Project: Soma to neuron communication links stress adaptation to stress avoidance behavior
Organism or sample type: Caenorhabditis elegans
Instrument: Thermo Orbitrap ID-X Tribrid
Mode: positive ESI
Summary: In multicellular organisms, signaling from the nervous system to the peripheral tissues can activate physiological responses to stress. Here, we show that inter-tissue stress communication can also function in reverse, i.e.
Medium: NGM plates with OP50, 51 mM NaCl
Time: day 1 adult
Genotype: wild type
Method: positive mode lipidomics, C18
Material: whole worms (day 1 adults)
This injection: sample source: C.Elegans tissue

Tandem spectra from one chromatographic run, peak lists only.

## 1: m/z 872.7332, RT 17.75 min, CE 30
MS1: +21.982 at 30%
118.9325 472
165.1649 430
179.8417 456
184.0737 734
250.2526 999
339.3509 470
581.7926 431

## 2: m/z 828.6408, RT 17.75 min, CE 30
184.0732 71
238.2529 190
250.2528 999
268.2627 103
618.6158 58
630.6170 281
632.6320 51
648.6334 52
687.6133 97

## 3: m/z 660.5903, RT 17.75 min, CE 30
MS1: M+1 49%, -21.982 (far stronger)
73.3992 59
660.5901 999

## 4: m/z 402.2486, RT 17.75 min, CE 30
74.0963 315
76.9531 265
88.1121 999
102.1279 415
179.9168 253
235.1202 341
313.9427 291
355.4135 311

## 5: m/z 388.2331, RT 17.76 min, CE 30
66.3041 182
88.1118 999
162.9945 167
207.5936 196
263.2615 188

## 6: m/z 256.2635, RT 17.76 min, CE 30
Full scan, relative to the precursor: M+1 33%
61.0302 167
77.8902 150
252.2797 158
256.2646 999

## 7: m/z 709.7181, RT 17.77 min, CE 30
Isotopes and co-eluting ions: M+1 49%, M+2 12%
102.1275 999
552.3329 49
608.3945 43

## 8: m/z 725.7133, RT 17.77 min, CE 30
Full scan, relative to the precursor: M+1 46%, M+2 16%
88.1119 999
118.1224 490

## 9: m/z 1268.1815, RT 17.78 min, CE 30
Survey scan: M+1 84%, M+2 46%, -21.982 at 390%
630.5790 999
631.5847 126
660.5908 909
661.5953 100

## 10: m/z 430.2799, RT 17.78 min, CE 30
74.9003 302
88.1121 999
109.0919 337
211.0932 412
427.0543 343

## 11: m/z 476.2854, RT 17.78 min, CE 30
88.1119 999
97.0651 689
102.1271 793
154.9426 679
177.1851 600

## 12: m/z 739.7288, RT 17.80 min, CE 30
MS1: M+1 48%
102.1274 999
132.1386 325
221.8441 73
329.2698 80
467.0515 79
485.9554 79
657.5428 127

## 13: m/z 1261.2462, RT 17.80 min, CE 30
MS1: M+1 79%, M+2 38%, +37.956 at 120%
483.9661 999
586.6383 911
596.7697 911
657.8184 892

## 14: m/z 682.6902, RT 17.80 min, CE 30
74.0963 999
137.9309 231
155.9096 198
178.7817 208
250.2523 688
381.3024 213
382.3025 351
383.3081 290
647.3932 181

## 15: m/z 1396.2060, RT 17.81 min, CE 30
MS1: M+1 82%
178.5980 869
208.3787 800
253.9558 847
626.0920 999

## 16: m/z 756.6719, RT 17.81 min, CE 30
82.0762 841
124.9964 672
158.0235 999
212.1398 801

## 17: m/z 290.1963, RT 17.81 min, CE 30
56.7064 383
62.8350 359
69.4818 408
74.2117 359
78.6813 337
169.0863 999
279.0190 440

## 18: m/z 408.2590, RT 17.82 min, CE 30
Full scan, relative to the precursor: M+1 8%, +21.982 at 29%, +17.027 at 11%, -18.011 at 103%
65.0702 895
97.0646 937
147.0309 999
364.1600 917

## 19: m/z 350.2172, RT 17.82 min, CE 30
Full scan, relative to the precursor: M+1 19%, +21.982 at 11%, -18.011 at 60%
112.9857 982
133.7641 999

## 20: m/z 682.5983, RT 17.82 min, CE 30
74.0963 999
199.1898 331
207.1094 282
250.2529 379
296.0849 299
382.3059 865
383.3077 567

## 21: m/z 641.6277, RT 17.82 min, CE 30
250.2531 450
251.2561 766
252.2594 299
268.2622 276
269.2673 194
286.2741 287
383.3154 999
523.4722 398
605.6091 304
623.6175 912

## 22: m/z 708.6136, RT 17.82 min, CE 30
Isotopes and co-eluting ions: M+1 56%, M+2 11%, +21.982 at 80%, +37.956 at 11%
102.1276 400
209.2294 121
223.0000 123
294.8036 120
314.9562 139
495.2658 999
551.3280 815
607.3944 580
608.4041 172
663.4482 273

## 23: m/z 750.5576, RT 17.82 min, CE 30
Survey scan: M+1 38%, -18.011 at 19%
88.1119 999

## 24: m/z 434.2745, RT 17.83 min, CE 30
59.0603 487
74.0963 748
88.1122 999
180.8947 356

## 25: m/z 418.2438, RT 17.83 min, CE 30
59.0604 341
88.1122 999
102.1279 424
194.1808 288
225.8244 336

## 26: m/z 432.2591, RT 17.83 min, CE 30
88.1120 999
114.9381 162
289.0216 155

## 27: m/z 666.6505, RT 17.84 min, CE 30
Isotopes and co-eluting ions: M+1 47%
88.1119 999
250.2527 761
520.9636 763
568.6760 739

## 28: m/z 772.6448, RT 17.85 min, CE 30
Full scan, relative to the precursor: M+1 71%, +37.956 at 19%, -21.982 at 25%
95.6906 139
96.4981 150
102.1273 289
127.4485 161
157.5678 136
184.0736 999
272.4752 164
356.2984 153

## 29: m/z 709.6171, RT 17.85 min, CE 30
101.1008 125
102.1271 999
293.0262 138
398.4648 125
496.2640 211
552.3355 325
608.3946 401

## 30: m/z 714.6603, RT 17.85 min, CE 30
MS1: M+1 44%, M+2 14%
83.0855 999
97.1013 996
111.1165 957
113.0595 466
268.2630 449
318.8192 417
343.3340 456
503.1391 433
652.6255 526
